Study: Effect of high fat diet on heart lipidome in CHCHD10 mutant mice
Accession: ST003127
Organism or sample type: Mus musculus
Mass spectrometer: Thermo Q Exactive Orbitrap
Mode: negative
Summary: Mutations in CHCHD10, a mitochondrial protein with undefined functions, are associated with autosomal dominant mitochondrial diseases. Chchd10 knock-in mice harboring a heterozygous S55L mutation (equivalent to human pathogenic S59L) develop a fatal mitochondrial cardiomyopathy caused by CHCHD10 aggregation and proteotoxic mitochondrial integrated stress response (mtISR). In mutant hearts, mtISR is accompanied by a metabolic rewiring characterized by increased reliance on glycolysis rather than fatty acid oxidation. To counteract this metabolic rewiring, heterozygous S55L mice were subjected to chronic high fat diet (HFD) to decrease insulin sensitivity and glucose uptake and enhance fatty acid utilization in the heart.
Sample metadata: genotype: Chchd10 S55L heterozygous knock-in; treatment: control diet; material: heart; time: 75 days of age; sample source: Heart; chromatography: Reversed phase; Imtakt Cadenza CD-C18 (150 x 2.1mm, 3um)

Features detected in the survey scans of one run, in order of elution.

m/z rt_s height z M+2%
1482.9076 1187 1.5e5 1 -
898.5801 1187 1.1e5 - -
1514.1528 1188 3.7e5 1 85
824.5417 1188 1.8e5 1 -
1590.1494 1188 1.4e5 1 -
878.5899 1188 1.2e5 - -
867.6315 1188 1.0e5 - -
1234.7376 1188 9.7e4 - -
740.5613 1188 9.2e4 - -
1579.2155 1189 1.8e5 - -
857.5660 1189 1.5e5 - -
879.5466 1189 1.4e5 - -
878.5334 1189 1.1e5 - -
1511.1887 1189 8.1e4 - -
866.5911 1191 4.2e5 1 -
769.6201 1191 2.9e5 1 24
886.5588 1191 2.5e5 1 -
1522.1219 1191 1.5e5 1 -
1566.1874 1191 1.3e5 1 -
872.6549 1191 1.3e5 1 -
1331.0977 1191 1.3e5 1 -
847.5704 1191 7.2e4 - -
893.6116 1191 6.9e4 - -
1588.1344 1191 5.6e4 - -
897.6343 1192 6.0e5 1 14
836.5431 1192 4.9e5 1 -
1237.7634 1192 3.9e5 1 -
842.6291 1192 3.8e5 1 -
613.5162 1192 2.9e5 1 -
819.6141 1192 2.2e5 - -
1263.0732 1192 1.3e5 1 -
930.5458 1192 9.0e4 - -
852.5274 1192 7.6e4 - -
868.6050 1193 2.3e5 - -
1542.1773 1193 1.4e5 - -
681.5214 1193 1.1e5 1 -
1065.9937 1193 1.1e5 - -
847.6975 1193 9.3e4 - -
854.5354 1193 7.6e4 - -
1207.7165 1193 7.0e4 - -
581.8955 1193 6.7e4 - -
696.9940 1193 6.7e4 - -
1045.5556 1193 6.5e4 - -
831.5561 1193 5.5e4 - -
695.5041 1194 3.3e5 1 18
798.6016 1194 2.7e5 - -
722.6052 1194 1.6e5 1 -
625.5531 1194 1.3e5 - -
988.5815 1194 1.2e5 - -
861.7132 1194 1.0e5 - -
586.4968 1194 9.1e4 - -
214.6586 1194 7.5e4 - -
713.5272 1194 6.0e4 - -
587.5014 1194 6.0e4 - -
731.5157 1194 5.3e4 - -
848.5953 1195 6.6e5 - -
896.6393 1195 4.0e5 - -
535.5200 1195 2.9e5 1 -
914.6231 1195 9.0e4 - -
746.5134 1195 8.0e4 1 -
1235.8068 1195 5.6e4 - -
810.5282 1196 2.3e5 1 -
942.5852 1196 1.3e5 - -
853.5317 1196 8.6e4 - -
628.5526 1196 7.4e4 - -
675.5362 1196 7.2e4 - -
847.5822 1196 6.8e4 - -
999.7028 1196 6.6e4 - -
965.6206 1196 6.6e4 - -
722.5502 1198 3.0e5 1 -
994.5982 1198 2.5e5 1 -
943.5976 1198 1.8e5 1 -
1331.8192 1198 1.0e5 1 -
870.5635 1198 9.2e4 1 -
235.9257 1198 6.9e4 - -
1011.5870 1198 6.8e4 - -
819.5381 1198 6.0e4 - -
924.5969 1198 5.6e4 - -
920.6394 1198 5.4e4 - -
837.6432 1198 5.3e4 - -
825.6060 1199 5.5e5 1 20
874.5579 1200 1.6e5 1 -
1590.1847 1200 1.4e5 1 66
906.5174 1200 6.7e4 - -
786.5268 1201 3.0e5 1 -
861.5418 1201 2.7e5 - -
612.5136 1201 1.8e5 - -
790.5750 1201 1.7e5 1 -
1199.7943 1201 1.7e5 1 -
1135.7198 1201 1.5e5 - -
912.5358 1201 1.5e5 1 -
1564.1644 1201 1.3e5 1 -
840.5634 1201 1.1e5 - -
690.5307 1201 8.0e4 - -
639.5321 1202 6.6e5 1 12
766.5738 1202 2.1e5 1 -
1554.1304 1202 1.3e5 1 -
1552.1308 1202 9.7e4 1 -
1497.1086 1202 8.2e4 - -
1034.7385 1202 5.5e4 - -
